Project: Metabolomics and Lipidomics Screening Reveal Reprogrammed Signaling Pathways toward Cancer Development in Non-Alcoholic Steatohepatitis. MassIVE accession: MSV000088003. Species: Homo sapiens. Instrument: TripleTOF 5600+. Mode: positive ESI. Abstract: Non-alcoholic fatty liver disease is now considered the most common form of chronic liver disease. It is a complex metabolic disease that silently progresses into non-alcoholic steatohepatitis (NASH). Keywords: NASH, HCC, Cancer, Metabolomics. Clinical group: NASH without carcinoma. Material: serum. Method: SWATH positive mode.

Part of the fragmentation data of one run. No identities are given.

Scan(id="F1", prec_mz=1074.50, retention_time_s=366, moz=[211.0882,307.9428,337.9596,880.2831,927.4619,1003.4290,1011.8298,1060.1031,1066.2734,1070.1136], abundance=[55,30,32,51,31,32,33,100,22,22])

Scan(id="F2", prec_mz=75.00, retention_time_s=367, moz=[50.0160,51.0242,53.0035,55.0556,56.0504,59.0502,60.0469,61.0396,69.0438,70.0651], abundance=[4,5,16,7,7,100,13,18,20,5])

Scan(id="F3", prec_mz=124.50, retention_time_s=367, moz=[58.0638,59.0486,65.0379,72.0797,73.0656,91.0527,98.0595,100.0753,118.0847,121.0279], abundance=[48,36,11,12,17,11,13,18,100,15])

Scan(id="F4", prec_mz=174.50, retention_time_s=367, moz=[70.0653,86.0958,98.0600,105.0690,120.0796,125.1063,126.0908,127.1218,132.1015,133.0638], abundance=[13,46,32,12,16,15,100,33,10,12])

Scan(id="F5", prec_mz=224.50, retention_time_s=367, moz=[85.0274,149.0241,152.0720,159.0643,160.0763,173.0820,173.1319,205.1587,207.1090,217.1032], abundance=[100,54,30,18,70,57,20,72,27,18])

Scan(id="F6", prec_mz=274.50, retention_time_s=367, moz=[108.0454,121.0296,140.0708,149.0243,150.0283,182.0833,205.0863,262.0424], abundance=[8,5,4,100,8,19,6,10])

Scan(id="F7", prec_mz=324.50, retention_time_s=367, moz=[152.0710,173.1270,197.9271,302.1983,305.1498,307.1147,311.0915,312.0959,317.1093,321.1251], abundance=[61,100,32,58,31,29,40,32,27,51])

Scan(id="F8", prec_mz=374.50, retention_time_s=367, moz=[147.0631,149.0228,173.1270,195.1111,207.1130,266.9982,355.0708,356.0712,357.0630,371.1054], abundance=[19,48,77,19,21,46,100,53,20,38])

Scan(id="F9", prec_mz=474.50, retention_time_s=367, moz=[147.0657,221.0852,295.1043,341.0174,342.0170,369.1251,429.0896,445.1242,446.1251,447.1206], abundance=[35,39,28,87,31,41,53,100,45,45])

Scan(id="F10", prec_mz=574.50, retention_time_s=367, moz=[147.0672,221.0851,222.0824,233.0666,551.2189,556.3478,557.2983,558.2696,560.2878,565.3551], abundance=[40,40,54,51,44,50,37,57,100,50])

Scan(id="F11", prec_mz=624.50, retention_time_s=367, moz=[221.0819,266.9967,355.0661,356.0709,357.0649,610.1823,611.1795,612.1724,613.1717,617.3999], abundance=[21,16,72,15,23,100,63,43,30,17])

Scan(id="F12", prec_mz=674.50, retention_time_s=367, moz=[114.8950,221.0807,295.1058,337.9440,341.0173,355.0778,429.0887,654.3881,655.3470,667.4147], abundance=[23,23,24,28,35,38,100,27,43,29])
